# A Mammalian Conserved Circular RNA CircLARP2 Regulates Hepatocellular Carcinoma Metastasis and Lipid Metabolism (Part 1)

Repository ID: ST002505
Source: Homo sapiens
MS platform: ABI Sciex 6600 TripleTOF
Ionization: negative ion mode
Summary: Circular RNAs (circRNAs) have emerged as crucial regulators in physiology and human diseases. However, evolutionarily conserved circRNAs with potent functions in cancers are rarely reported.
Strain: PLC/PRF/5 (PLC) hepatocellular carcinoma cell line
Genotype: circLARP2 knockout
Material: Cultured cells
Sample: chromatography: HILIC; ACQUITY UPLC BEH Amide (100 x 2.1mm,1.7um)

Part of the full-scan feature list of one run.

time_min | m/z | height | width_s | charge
8.23 | 535.584 | 1.8e3 | 3 | -
8.24 | 193.024 | 4.0e3 | 14 | -
8.24 | 368.058 | 3.3e3 | 24 | 1
8.24 | 428.079 | 1.4e3 | 18 | 1
8.24 | 842.114 | 1.1e3 | 10 | 1
8.25 | 744.146 | 2.6e3 | 14 | 1
8.25 | 85.029 | 2.0e3 | 14 | -
8.26 | 129.019 | 4.5e3 | 21 | -
8.26 | 829.234 | 3.6e3 | 12 | -
8.26 | 338.048 | 1.7e3 | 4 | -
8.26 | 555.127 | 1.5e3 | 3 | -
8.26 | 445.092 | 1.4e3 | 13 | -
8.26 | 435.113 | 1.2e3 | 5 | -
8.26 | 548.191 | 1.2e3 | 6 | -
8.26 | 171.139 | 1.1e3 | 64 | -
8.27 | 646.167 | 5.6e3 | 12 | 1
8.27 | 740.184 | 4.6e3 | 3 | 1
8.27 | 147.028 | 2.4e3 | 14 | -
8.27 | 87.009 | 2.0e3 | 18 | -
8.27 | 1110.272 | 1.4e3 | 13 | 1
8.27 | 435.119 | 1.3e3 | 6 | -
8.28 | 369.587 | 3.3e3 | 4 | -
8.28 | 463.099 | 3.2e3 | 14 | 1
8.28 | 147.031 | 2.3e3 | 25 | -
8.28 | 1012.297 | 2.2e3 | 10 | 1
8.28 | 328.163 | 1.9e3 | 17 | -
8.28 | 195.050 | 1.8e3 | 16 | -
8.28 | 296.037 | 1.6e3 | 12 | -
8.28 | 190.427 | 1.4e3 | 22 | -
8.28 | 1195.368 | 1.4e3 | 10 | -
8.28 | 67.019 | 1.4e3 | 18 | -
8.28 | 427.026 | 1.1e3 | 5 | -
8.29 | 608.209 | 4.3e3 | 5 | 1
8.29 | 628.157 | 3.0e3 | 9 | 1
8.29 | 976.332 | 1.5e3 | 3 | 1
8.31 | 122.985 | 4.5e3 | 14 | -
8.31 | 133.014 | 2.8e3 | 79 | -
8.31 | 351.107 | 2.8e3 | 6 | -
8.31 | 112.012 | 1.8e3 | 19 | -
8.31 | 927.212 | 1.7e3 | 14 | 1
8.31 | 830.237 | 1.1e3 | 10 | -
8.32 | 221.060 | 7.3e3 | 23 | 1
8.32 | 217.009 | 1.5e3 | 11 | -
8.33 | 130.998 | 1.7e3 | 25 | -
8.34 | 1128.322 | 2.5e3 | 3 | 1
8.34 | 911.286 | 1.5e3 | 3 | 1
8.34 | 930.296 | 1.4e3 | 3 | 1
8.35 | 426.081 | 7.7e3 | 23 | -
8.35 | 338.988 | 4.9e3 | 10 | 1
8.35 | 241.059 | 3.3e3 | 17 | -
8.35 | 869.281 | 2.0e3 | 4 | 1
8.35 | 281.039 | 1.5e3 | 8 | -
8.35 | 911.294 | 1.1e3 | 6 | 1
8.36 | 131.083 | 1.5e3 | 9 | -
8.37 | 244.059 | 3.6e3 | 12 | -
8.37 | 608.211 | 3.5e3 | 4 | -
8.37 | 173.103 | 2.2e3 | 37 | 1
8.38 | 239.016 | 1.8e3 | 19 | -
8.41 | 991.902 | 1.3e3 | 2 | -
8.43 | 193.024 | 2.7e3 | 42 | -
8.45 | 1091.357 | 2.3e3 | 4 | 1
8.45 | 1031.331 | 1.6e3 | 4 | 1
8.45 | 545.174 | 1.6e3 | 4 | 2
8.45 | 1073.345 | 1.2e3 | 5 | 1
8.45 | 308.975 | 1.2e3 | 10 | -
8.45 | 515.159 | 1.1e3 | 3 | 2
8.46 | 483.100 | 1.6e3 | 10 | -
8.52 | 626.696 | 1.8e3 | 5 | 2
8.52 | 122.984 | 1.2e3 | 8 | -
8.53 | 596.190 | 2.1e3 | 4 | 2
8.53 | 1193.380 | 1.2e3 | 4 | 1
8.54 | 131.082 | 2.0e3 | 58 | -
8.55 | 247.039 | 1.0e3 | 15 | -
8.57 | 483.105 | 1.9e3 | 15 | -
8.57 | 497.099 | 1.3e3 | 18 | 1
8.57 | 296.982 | 1.3e3 | 10 | -
8.58 | 698.225 | 1.4e3 | 4 | -
8.59 | 707.226 | 5.0e3 | 4 | 2
8.59 | 565.047 | 4.8e3 | 21 | -
8.59 | 323.026 | 2.4e3 | 19 | -
8.59 | 613.142 | 1.4e3 | 15 | 1
8.59 | 737.239 | 1.3e3 | 4 | -
8.61 | 677.212 | 2.5e3 | 4 | 2
8.61 | 300.048 | 1.9e3 | 24 | -
8.62 | 217.004 | 2.3e3 | 54 | -
8.63 | 484.095 | 1.4e3 | 16 | -
8.63 | 758.244 | 1.3e3 | 4 | 2
8.63 | 788.256 | 2.2e3 | 3 | 2
8.64 | 611.146 | 7.1e3 | 7 | -
8.64 | 497.101 | 1.2e3 | 8 | -
8.67 | 176.935 | 2.7e3 | 15 | -
8.67 | 157.123 | 1.6e3 | 21 | -
8.69 | 236.902 | 2.7e3 | 12 | -
8.69 | 254.911 | 1.1e3 | 6 | -
8.71 | 241.057 | 1.0e3 | 11 | -
8.71 | 385.005 | 1.0e3 | 13 | -
8.74 | 294.993 | 9.0e3 | 42 | -
8.76 | 293.996 | 2.2e3 | 26 | -
8.76 | 372.969 | 1.4e3 | 9 | 1
8.76 | 385.002 | 1.3e3 | 5 | -
8.76 | 296.988 | 1.2e3 | 2 | -
8.76 | 254.914 | 1.2e3 | 7 | -
8.77 | 515.294 | 1.3e3 | 8 | -
8.78 | 174.946 | 2.5e3 | 42 | 1
8.79 | 323.031 | 1.3e3 | 2 | -
8.80 | 254.911 | 1.0e3 | 2 | -
8.81 | 234.913 | 1.9e3 | 13 | 1
8.81 | 372.971 | 1.3e3 | 5 | -
8.82 | 184.987 | 2.4e3 | 9 | -
8.82 | 204.033 | 1.9e3 | 59 | -
8.82 | 385.009 | 1.1e3 | 13 | -
8.85 | 483.107 | 1.4e3 | 3 | -
8.85 | 300.050 | 1.2e3 | 5 | -
8.86 | 427.076 | 2.0e3 | 6 | -
8.86 | 565.044 | 1.6e3 | 5 | -
8.86 | 740.291 | 1.2e3 | 17 | 1
8.87 | 611.145 | 3.4e3 | 7 | -
8.90 | 293.995 | 2.1e3 | 19 | -
8.90 | 236.902 | 1.6e3 | 10 | -
8.90 | 248.021 | 1.0e3 | 9 | -
8.91 | 300.047 | 1.4e3 | 4 | -
8.91 | 247.038 | 1.1e3 | 3 | -
8.92 | 242.081 | 2.6e3 | 8 | 1
8.94 | 296.036 | 1.2e3 | 17 | -
8.96 | 427.080 | 1.6e3 | 4 | -
8.96 | 607.075 | 1.0e3 | 13 | 1
8.97 | 611.142 | 2.6e3 | 12 | -
8.97 | 565.047 | 1.4e3 | 10 | -
8.97 | 372.968 | 1.5e3 | 14 | -
8.97 | 195.051 | 1.0e3 | 3 | -
8.98 | 248.023 | 1.0e3 | 2 | -
8.98 | 157.123 | 1.9e3 | 45 | 1
8.98 | 61.017 | 1.6e3 | 40 | -
8.98 | 239.019 | 1.0e3 | 2 | -
8.99 | 683.268 | 2.9e3 | 30 | 1
9.00 | 234.913 | 2.4e3 | 9 | -
9.00 | 247.040 | 1.2e3 | 8 | -
9.00 | 239.014 | 1.1e3 | 1 | -
9.00 | 131.082 | 1.2e3 | 24 | -
9.00 | 221.059 | 3.1e3 | 30 | -
9.01 | 201.023 | 1.0e3 | 13 | -
9.02 | 427.072 | 1.7e3 | 6 | -
9.04 | 427.080 | 1.7e3 | 4 | -
9.04 | 372.972 | 1.3e3 | 3 | -
9.04 | 296.040 | 1.3e3 | 5 | -
9.08 | 387.114 | 1.6e3 | 3 | -
9.08 | 248.022 | 1.1e3 | 5 | -
9.08 | 166.984 | 1.0e3 | 18 | -
9.08 | 234.913 | 1.9e3 | 26 | -
9.08 | 242.079 | 2.0e3 | 27 | -
9.10 | 173.104 | 1.3e3 | 11 | -
9.10 | 147.030 | 1.2e3 | 35 | -
9.12 | 426.082 | 1.9e3 | 16 | -
9.12 | 427.075 | 1.3e3 | 12 | 1
9.12 | 368.059 | 1.1e3 | 12 | 1
9.13 | 195.049 | 1.0e3 | 8 | -
9.15 | 346.054 | 1.4e3 | 6 | -
9.15 | 239.016 | 1.3e3 | 17 | -
9.17 | 402.992 | 3.1e3 | 9 | 1
9.17 | 296.037 | 1.2e3 | 20 | -
9.17 | 248.023 | 1.1e3 | 5 | -
9.17 | 387.117 | 1.5e3 | 5 | -
9.19 | 194.905 | 1.0e3 | 14 | -
9.20 | 217.003 | 2.0e3 | 21 | -
9.20 | 611.145 | 1.3e3 | 12 | -
9.21 | 174.947 | 1.5e3 | 28 | -
9.21 | 201.024 | 1.0e3 | 5 | -
9.22 | 293.996 | 1.6e3 | 6 | -
9.22 | 195.050 | 1.2e3 | 13 | -
9.23 | 112.040 | 1.8e3 | 59 | -
9.25 | 387.119 | 1.1e3 | 3 | -
9.28 | 195.052 | 1.1e3 | 2 | -
9.28 | 346.050 | 1.1e3 | 2 | -
9.29 | 402.996 | 2.1e3 | 2 | 1
9.30 | 350.102 | 1.9e3 | 10 | -
9.32 | 217.002 | 2.0e3 | 5 | -
9.33 | 204.032 | 1.4e3 | 8 | -
9.34 | 402.992 | 2.1e3 | 6 | -
9.35 | 204.033 | 1.7e3 | 13 | -
9.35 | 190.017 | 1.0e3 | 19 | -
9.36 | 293.994 | 1.4e3 | 3 | -
9.36 | 194.905 | 1.3e3 | 17 | -
9.37 | 296.039 | 1.1e3 | 7 | -
9.38 | 426.087 | 1.1e3 | 3 | -
9.38 | 131.082 | 1.0e3 | 24 | -
9.39 | 402.997 | 1.9e3 | 4 | -
9.39 | 217.002 | 1.8e3 | 1 | -
9.40 | 166.983 | 1.1e3 | 17 | -
9.40 | 195.050 | 1.1e3 | 17 | -
9.40 | 154.949 | 2.0e3 | 2 | -
9.40 | 217.005 | 1.7e3 | 4 | -
9.41 | 346.055 | 1.0e3 | 21 | -
9.42 | 201.025 | 1.2e3 | 11 | -
9.43 | 350.105 | 1.8e3 | 4 | -
9.43 | 482.099 | 2.1e3 | 7 | -
9.44 | 402.997 | 1.8e3 | 2 | 1
9.44 | 248.971 | 1.1e3 | 20 | -
9.45 | 190.018 | 1.0e3 | 18 | -
9.47 | 217.003 | 1.8e3 | 6 | -
9.47 | 402.992 | 1.8e3 | 12 | -
